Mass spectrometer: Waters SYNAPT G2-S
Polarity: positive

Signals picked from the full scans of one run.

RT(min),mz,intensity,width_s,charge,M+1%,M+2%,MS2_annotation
4.98,385.146,3.4e3,32,1,19,-,
5.04,267.120,9.2e4,16,1,12,-,
5.04,209.118,8.1e3,16,-,-,-,
5.04,283.086,7.8e3,23,-,-,-,
5.04,289.102,4.8e3,12,-,-,-,
5.04,298.050,4.5e3,23,-,-,-,
5.12,330.227,1.6e4,21,-,-,-,
5.17,429.173,6.2e3,16,-,-,-,
5.17,407.167,4.7e3,16,-,-,-,
5.17,195.912,4.2e3,141,-,-,-,
5.17,190.934,3.8e3,146,-,-,-,
5.25,407.131,8.0e3,12,1,17,-,
5.25,268.910,3.9e3,73,-,-,-,
5.31,297.168,8.8e3,16,1,15,-,
5.31,425.141,4.0e3,48,-,-,-,
5.37,463.157,2.8e5,12,-,-,-,
5.37,151.076,5.9e4,16,-,-,-,
5.37,247.133,2.3e4,20,-,-,-,
5.37,567.277,2.2e4,12,-,-,-,C27H44NaO11+
5.37,240.065,1.8e4,12,-,-,-,
5.37,374.254,1.6e4,23,-,-,-,
5.37,265.142,1.5e4,20,-,-,-,
5.37,328.212,1.1e4,28,1,17,-,
5.37,123.081,5.8e3,25,-,-,-,
5.37,223.095,5.4e3,32,-,-,-,
5.37,254.024,3.2e3,23,-,-,-,
5.50,286.202,5.1e4,16,1,14,-,
5.50,409.147,5.9e3,28,1,21,-,
5.50,473.199,4.4e3,16,-,-,-,
5.50,137.988,4.2e3,108,-,-,-,
5.50,113.964,3.7e3,207,-,-,-,
5.50,401.178,3.6e3,16,-,-,-,
5.50,407.131,3.4e3,21,-,-,-,
5.58,371.168,2.4e4,21,-,-,-,
5.58,267.121,1.8e4,21,-,-,-,
5.58,407.168,3.9e3,20,1,26,-,
5.72,411.162,1.5e4,20,1,22,-,
5.72,130.050,7.8e3,15,-,-,-,
5.72,486.232,5.8e3,15,1,13,-,
5.78,297.167,8.2e3,17,-,-,-,
5.78,311.146,5.1e3,66,-,-,-,
5.78,276.161,4.7e3,15,-,-,-,
5.84,288.217,1.1e5,12,1,14,-,
5.84,307.115,3.5e4,29,-,-,-,
5.84,369.152,1.3e4,24,-,-,-,
5.84,229.143,6.7e3,12,-,-,-,
5.84,365.192,6.3e3,17,-,-,-,
5.84,298.201,5.6e3,15,1,27,-,
5.92,330.227,4.3e5,12,1,24,3,
5.92,565.261,9.7e4,17,-,-,-,
5.92,469.204,5.7e4,17,-,-,-,
5.92,269.136,1.3e4,25,-,-,-,
5.92,489.248,1.2e4,25,-,-,-,
5.92,507.258,9.2e3,20,-,-,-,
5.92,293.172,7.1e3,29,-,-,-,
5.92,450.176,6.7e3,33,-,-,-,
5.92,431.185,6.0e3,33,-,-,-,
5.92,235.169,4.8e3,20,-,-,-,
5.92,423.164,4.6e3,20,-,-,-,
5.92,467.188,4.3e3,17,-,-,-,
5.92,411.199,4.2e3,40,-,-,-,
5.98,463.157,9.2e4,13,-,-,-,C21H28NaO10+
5.98,151.076,2.6e4,22,-,-,-,
5.98,247.133,1.9e4,17,-,-,-,
5.98,372.237,1.8e4,13,-,-,-,
5.98,265.142,6.2e3,22,-,-,-,
5.98,201.128,6.0e3,17,-,-,-,
5.98,261.074,5.6e3,17,-,-,-,
5.98,435.162,4.8e3,37,-,-,-,
5.98,203.107,4.7e3,20,-,-,-,
5.98,187.112,4.1e3,17,-,-,-,
5.98,281.137,3.9e3,29,-,-,-,
5.98,165.055,3.8e3,49,-,-,-,
5.98,479.152,3.8e3,13,-,-,-,
5.98,263.128,3.7e3,22,-,-,-,
5.98,305.099,3.2e3,22,-,-,-,
6.06,308.186,1.2e5,12,-,-,-,
6.06,273.110,2.0e4,17,1,18,-,
6.06,332.183,1.6e4,17,1,20,-,
6.06,385.147,1.3e4,24,-,-,-,
6.06,157.050,1.1e4,13,-,-,-,
6.06,501.230,8.8e3,17,1,27,-,
6.06,249.112,8.3e3,17,-,-,-,
6.06,401.178,7.3e3,17,-,-,-,
6.06,427.157,4.4e3,29,-,-,-,
6.06,433.145,3.7e3,17,-,-,-,
6.06,203.143,3.7e3,49,-,-,-,
6.12,312.216,4.4e5,12,-,-,-,
6.12,300.217,2.7e5,12,1,16,2,C16H30NO4+
6.12,347.222,2.0e5,29,-,-,-,C21H31O4+
6.12,563.246,1.4e5,20,-,-,-,
6.12,464.191,1.3e5,25,1,24,-,C23H30NO9+
6.12,329.211,8.8e4,25,-,-,-,
6.12,402.285,4.3e4,17,-,-,-,
6.12,455.188,4.3e4,17,1,21,-,
6.12,145.065,3.6e4,17,-,-,-,
6.12,247.094,2.0e4,17,-,-,-,
6.12,317.211,1.3e4,32,-,-,-,
6.12,299.201,1.2e4,16,-,-,-,
6.12,241.143,9.5e3,17,-,-,-,
6.12,115.055,8.8e3,17,-,-,-,
6.12,314.221,8.6e3,32,-,-,-,
6.12,269.190,7.0e3,29,-,-,-,
6.12,163.076,6.8e3,25,-,-,-,
6.12,121.066,6.8e3,17,-,-,-,
6.12,523.253,6.7e3,24,-,-,-,
6.12,207.101,6.6e3,32,-,-,-,
6.12,131.086,6.1e3,29,-,-,-,
6.12,287.200,6.0e3,17,-,-,-,
6.12,499.214,5.0e3,29,-,-,-,
6.12,161.097,4.9e3,17,-,-,-,
6.12,471.219,4.8e3,32,-,-,-,
6.12,117.070,4.2e3,34,-,-,-,
6.12,221.081,3.9e3,13,-,-,-,
6.12,139.112,3.7e3,17,-,-,-,
6.12,105.070,3.7e3,32,-,-,-,
6.20,374.253,2.8e4,12,-,-,-,
6.20,291.120,1.4e4,16,-,-,-,
6.20,527.245,1.1e4,16,-,-,-,
6.20,449.177,5.0e3,17,-,-,-,
6.20,267.174,3.5e3,24,-,-,-,
6.20,151.112,3.3e3,41,-,-,-,
6.26,356.243,6.9e4,20,-,-,-,
6.26,457.203,4.8e4,17,1,20,-,
6.26,297.167,4.2e4,17,1,14,-,
6.26,331.227,2.1e4,33,-,-,-,
6.26,344.243,1.8e4,29,-,-,-,
6.26,398.253,1.2e4,21,-,-,-,
6.26,507.257,1.1e4,17,-,-,-,
6.26,349.237,1.1e4,29,-,-,-,
6.26,223.169,6.0e3,17,-,-,-,
6.26,133.102,5.2e3,33,-,-,-,
6.26,205.159,4.9e3,20,-,-,-,
6.26,221.154,4.3e3,61,-,-,-,
6.26,319.152,3.8e3,49,-,-,-,
6.26,281.173,3.4e3,25,-,-,-,
6.32,310.202,4.7e6,12,1,19,-,
6.32,288.159,1.2e5,16,1,17,-,
6.32,365.120,1.2e5,16,1,14,-,
6.32,251.128,1.1e5,16,1,13,-,
6.32,358.258,5.0e4,12,1,19,-,
6.32,285.181,2.8e4,16,-,-,-,
6.32,121.102,2.8e4,16,-,-,-,
6.32,505.239,2.5e4,12,1,25,-,
6.32,486.173,2.5e4,8,-,-,-,
6.32,149.097,1.7e4,29,-,-,-,
6.32,490.263,1.6e4,16,1,25,-,
6.32,271.206,1.4e4,16,-,-,-,
6.32,189.090,1.1e4,24,-,-,-,
6.32,253.195,9.0e3,16,-,-,-,
6.32,409.146,8.9e3,21,-,-,-,
6.32,382.258,8.1e3,16,-,-,-,
6.32,165.091,6.5e3,20,-,-,-,
6.32,203.070,5.6e3,33,-,-,-,
6.32,342.227,3.6e3,24,-,-,-,
6.40,274.144,1.8e4,20,-,-,-,
6.40,412.284,1.2e4,17,-,-,-,
6.40,430.294,9.4e3,21,-,-,-,
6.40,130.050,6.4e3,17,-,-,-,
6.40,503.224,5.7e3,17,-,-,-,
6.40,235.132,5.6e3,25,-,-,-,
6.40,401.213,4.4e3,17,-,-,-,
6.40,289.216,3.9e3,20,-,-,-,
6.46,336.217,1.1e5,17,-,-,-,C19H30NO4+
6.46,367.136,9.7e4,21,1,16,-,
6.46,355.263,2.7e4,21,-,-,-,
6.46,453.172,2.4e4,12,1,20,-,
6.46,199.022,1.9e4,45,-,-,-,
6.46,373.273,1.7e4,21,-,-,-,
6.46,293.136,1.3e4,17,1,17,-,
6.46,413.177,1.0e4,37,1,20,-,
6.46,237.148,8.9e3,17,-,-,-,
6.46,463.231,8.8e3,25,-,-,-,
6.46,191.106,8.1e3,29,-,-,-,
6.46,147.080,6.7e3,17,-,-,-,
6.46,119.086,5.7e3,17,-,-,-,
6.46,337.252,5.0e3,12,-,-,-,
6.46,123.117,4.5e3,17,-,-,-,
6.46,249.110,4.2e3,25,-,-,-,
6.46,533.234,4.2e3,25,-,-,-,
6.46,441.173,3.5e3,17,-,-,-,
6.54,302.233,2.7e5,13,1,15,-,
6.54,153.128,7.7e4,17,-,-,-,
6.54,135.117,4.4e4,17,-,-,-,
6.54,291.120,3.7e4,20,-,-,-,
6.54,330.228,3.6e4,17,-,-,-,
6.54,400.269,1.7e4,17,-,-,-,
6.54,437.177,1.2e4,20,1,22,-,
6.54,453.209,1.2e4,29,1,20,-,
6.54,529.261,8.8e3,20,1,35,-,
6.54,360.274,8.7e3,22,-,-,-,
6.54,354.227,8.1e3,24,1,20,-,
6.54,107.086,7.5e3,17,-,-,-,
6.54,237.185,7.0e3,17,-,-,-,
6.54,353.156,6.9e3,20,-,-,-,
6.54,425.178,6.6e3,20,-,-,-,
6.54,415.193,6.4e3,21,-,-,-,
6.54,239.164,5.0e3,41,-,-,-,
6.54,233.117,5.0e3,37,-,-,-,
6.54,261.147,4.8e3,24,-,-,-,
6.54,109.102,4.5e3,24,-,-,-,
6.54,143.088,3.7e3,24,-,-,-,
6.54,337.163,3.5e3,29,-,-,-,
6.60,312.217,7.0e5,17,1,16,-,
6.60,253.144,2.2e4,20,1,15,-,
6.60,389.119,1.1e4,20,-,-,-,
6.60,344.189,1.0e4,17,-,-,-,
6.60,607.308,9.4e3,12,-,-,-,
6.60,535.250,7.4e3,33,-,-,-,
6.60,177.092,6.3e3,20,-,-,-,
6.60,275.125,3.5e3,25,-,-,-,
6.60,371.259,3.4e3,66,-,-,-,
6.68,314.233,1.2e6,12,1,16,-,
6.68,356.243,1.2e5,12,1,20,-,
6.68,255.160,2.9e4,12,-,-,-,
6.68,402.285,1.5e4,20,-,-,-,
6.68,277.142,8.1e3,29,-,-,-,
6.68,279.158,7.6e3,37,-,-,-,
6.68,549.266,7.6e3,25,-,-,-,
6.68,147.117,3.8e3,41,-,-,-,
6.74,204.087,3.1e4,17,-,-,-,
6.74,459.220,2.9e4,12,-,-,-,
6.74,321.179,1.4e4,20,-,-,-,
6.74,295.151,1.2e4,34,-,-,-,
6.74,483.219,5.7e3,17,-,-,-,
6.74,326.233,5.6e3,29,-,-,-,
6.74,384.274,4.8e3,25,-,-,-,
6.74,289.180,4.2e3,29,-,-,-,
6.74,307.189,3.5e3,17,-,-,-,
6.80,358.259,4.8e5,12,1,18,-,
6.80,533.271,2.1e4,37,-,-,-,
6.80,257.157,1.9e4,20,-,-,-,
6.80,229.126,1.8e4,16,-,-,-,
6.80,451.194,1.7e4,16,1,23,-,
6.80,391.136,1.7e4,16,-,-,-,
6.80,589.297,7.5e3,12,-,-,-,
6.80,169.104,6.7e3,16,-,-,-,
6.80,235.169,4.5e3,20,-,-,-,
6.80,275.163,4.5e3,24,-,-,-,
6.80,321.168,3.8e3,54,-,-,-,
6.80,435.199,3.5e3,46,1,30,-,
6.80,217.033,3.4e3,41,-,-,-,
6.80,215.106,3.4e3,54,-,-,-,
6.88,485.235,6.3e4,17,1,23,6,
6.88,441.209,3.5e4,25,1,19,-,
6.88,369.152,3.2e4,17,-,-,-,
6.88,328.248,2.4e4,25,-,-,-,
6.88,439.194,1.5e4,34,1,21,-,
6.88,179.143,1.5e4,17,-,-,-,
6.88,299.198,1.5e4,24,-,-,-,
6.88,453.173,1.3e4,12,-,-,-,
6.88,161.133,1.2e4,17,-,-,-,
6.88,137.133,1.1e4,12,-,-,-,
6.88,257.227,8.0e3,20,-,-,-,
6.88,591.311,6.6e3,24,-,-,-,
6.88,357.278,6.5e3,20,-,-,-,
6.88,251.201,6.2e3,20,-,-,-,
6.88,521.271,5.8e3,17,-,-,-,
6.88,309.204,5.6e3,25,-,-,-,
6.88,349.198,5.2e3,17,-,-,-,
6.88,409.221,5.0e3,17,-,-,-,
6.88,501.206,4.7e3,17,-,-,-,
6.88,507.215,4.2e3,29,-,-,-,
6.88,323.183,4.0e3,42,-,-,-,
6.88,391.209,3.8e3,37,-,-,-,
6.88,171.117,3.6e3,20,-,-,-,
6.88,263.163,3.3e3,49,-,-,-,
6.94,415.194,1.4e4,20,-,-,-,
6.94,651.370,8.4e3,24,-,-,-,
6.94,233.190,5.0e3,20,-,-,-,
6.94,261.111,3.4e3,22,-,-,-,
7.02,489.246,2.3e5,13,-,-,-,
7.02,255.211,1.8e5,13,-,-,-,C19H27+
7.02,340.249,1.7e5,17,1,19,-,
7.02,467.152,5.5e4,17,-,-,-,
7.02,414.300,4.2e4,20,1,28,-,C26H40NO3+
7.02,273.222,4.1e4,34,-,-,-,
7.02,209.118,4.1e4,17,-,-,-,
7.02,437.214,3.5e4,17,-,-,-,
7.02,409.149,1.5e4,13,-,-,-,
7.02,215.180,1.3e4,17,-,-,-,
7.02,479.225,1.3e4,17,-,-,-,
7.02,413.178,1.0e4,22,-,-,-,
7.02,199.149,9.4e3,22,-,-,-,
7.02,251.128,9.0e3,17,-,-,-,
7.02,145.102,7.1e3,17,-,-,-,
7.02,159.117,6.7e3,17,-,-,-,
7.02,173.133,6.5e3,17,-,-,-,
7.02,203.180,5.9e3,17,-,-,-,
7.02,265.178,5.4e3,25,-,-,-,
7.02,291.120,5.3e3,29,-,-,-,
7.02,213.164,4.9e3,22,-,-,-,
7.02,189.164,4.3e3,34,-,-,-,
7.08,511.250,1.1e4,17,1,19,-,
7.08,353.248,7.1e3,29,-,-,-,
7.08,301.216,6.9e3,17,-,-,-,
7.08,395.167,4.9e3,20,-,-,-,
7.08,517.241,4.1e3,25,-,-,-,
7.08,163.149,3.9e3,17,-,-,-,
7.08,487.250,3.4e3,32,-,-,-,
7.22,513.267,5.8e4,17,1,25,-,
7.22,342.264,1.9e4,17,1,22,-,
7.22,443.224,1.7e4,17,1,23,-,
7.22,279.232,1.4e4,17,-,-,-,
7.22,437.253,6.6e3,25,-,-,-,
7.22,357.279,4.0e3,24,-,-,-,
7.28,455.225,6.7e3,15,-,-,-,
7.36,485.268,5.8e3,15,-,-,-,
7.36,469.240,3.3e3,33,-,-,-,
7.36,371.167,3.3e3,33,-,-,-,
7.41,249.185,3.7e3,21,-,-,-,
7.55,449.251,4.5e3,20,-,-,-,
7.55,493.277,3.9e3,16,-,-,-,
7.63,209.118,2.0e5,15,-,-,-,C12H17O3+
7.74,367.209,3.5e3,20,-,-,-,
8.02,337.235,3.7e3,23,-,-,-,
8.10,307.188,5.2e3,15,1,19,-,
8.10,337.105,3.7e3,12,-,-,-,
8.15,359.240,3.1e4,12,1,16,-,
8.15,332.331,4.3e3,23,1,30,-,
8.42,665.444,6.5e3,16,-,-,-,
8.42,139.989,4.9e3,136,-,-,-,
8.48,445.313,1.4e4,13,-,-,-,
8.48,533.365,1.3e4,16,-,-,-,
8.48,401.287,1.2e4,13,-,-,-,
8.48,577.391,1.1e4,16,1,27,-,
8.48,621.417,6.6e3,13,1,32,-,
8.48,313.234,4.0e3,16,1,20,-,
8.62,365.136,3.4e4,16,1,19,-,
8.62,381.110,3.3e3,16,-,-,-,
8.68,269.209,4.4e3,28,-,-,-,
8.68,395.241,4.2e3,15,-,-,-,
8.75,335.125,8.9e3,16,1,27,-,
8.75,351.099,5.3e3,20,1,15,-,
8.81,301.141,4.1e4,16,-,-,-,
8.89,551.324,3.4e3,16,-,-,-,
9.03,283.225,1.1e4,15,-,-,-,
9.03,327.251,5.3e3,15,-,-,-,
9.03,228.233,5.2e3,15,-,-,-,
9.09,331.224,1.2e4,17,-,-,-,
9.09,313.214,3.2e3,28,1,20,-,
9.36,341.266,5.7e4,17,1,20,-,
9.36,297.240,4.4e4,17,1,17,-,
9.36,385.292,3.7e4,17,-,-,-,
9.36,429.319,1.9e4,17,-,-,-,
9.36,357.240,4.5e3,20,-,-,-,
9.36,473.344,3.7e3,21,-,-,-,
9.42,427.245,4.3e3,15,-,-,-,
9.56,311.255,6.7e4,12,1,18,-,
9.56,355.282,1.9e4,17,1,20,-,
9.56,144.103,5.3e3,108,1,11,-,
9.56,327.229,4.2e3,12,-,-,-,
9.62,337.235,1.7e4,15,-,-,-,
9.76,282.222,4.3e3,17,1,28,-,
9.84,325.271,1.2e4,17,1,18,-,
9.97,369.297,8.9e3,15,-,-,-,
9.97,550.628,7.1e3,15,-,-,-,
9.97,413.323,4.0e3,15,-,-,-,
10.09,173.079,7.1e3,250,-,-,-,
10.09,170.097,6.7e3,237,-,-,-,C12H12N+
10.09,311.126,3.5e3,25,-,-,-,
10.64,413.266,3.1e4,16,1,26,-,
10.64,429.240,2.0e4,16,1,25,-,
10.70,393.297,6.2e3,16,1,21,-,
10.91,338.342,8.4e3,12,-,-,-,
11.16,441.297,4.6e3,25,1,30,7,
11.16,457.270,3.7e3,25,1,29,-,
11.30,229.141,5.2e3,245,-,-,-,
11.50,215.126,3.8e3,245,-,-,-,
11.57,217.105,6.7e3,240,1,10,-,
12.18,610.183,1.4e4,16,1,53,40,
12.18,631.112,4.6e3,16,1,38,47,
12.37,684.201,4.2e3,16,-,-,-,
12.70,685.434,5.6e3,12,-,-,-,
12.70,701.407,5.2e3,12,-,-,-,
13.03,124.088,1.1e4,250,-,-,-,
13.17,102.128,3.8e3,17,-,-,-,
13.25,226.952,1.4e4,15,-,-,-,
13.25,158.965,7.0e3,20,-,-,-,
13.25,103.956,4.4e3,112,-,-,-,
13.25,467.204,4.1e3,15,-,-,-,
13.25,122.925,3.8e3,12,-,-,-,
13.25,394.874,3.6e3,12,-,-,-,
13.25,106.951,3.4e3,20,-,-,-,
13.25,194.118,3.3e3,15,1,20,-,
13.31,230.141,5.0e3,20,-,-,-,
13.37,247.166,6.2e3,15,-,-,-,
13.37,118.087,5.3e3,15,-,-,-,
13.45,101.951,4.7e3,13,-,-,-,
13.45,214.918,4.6e3,16,-,-,-,
13.50,125.987,6.1e3,21,-,-,-,
13.50,131.931,4.1e3,12,-,-,-,
13.72,113.964,2.2e4,39,-,-,-,
13.72,141.959,4.1e3,44,-,-,-,
13.83,137.988,1.5e4,43,1,7,-,
13.83,126.972,4.3e3,51,-,-,-,
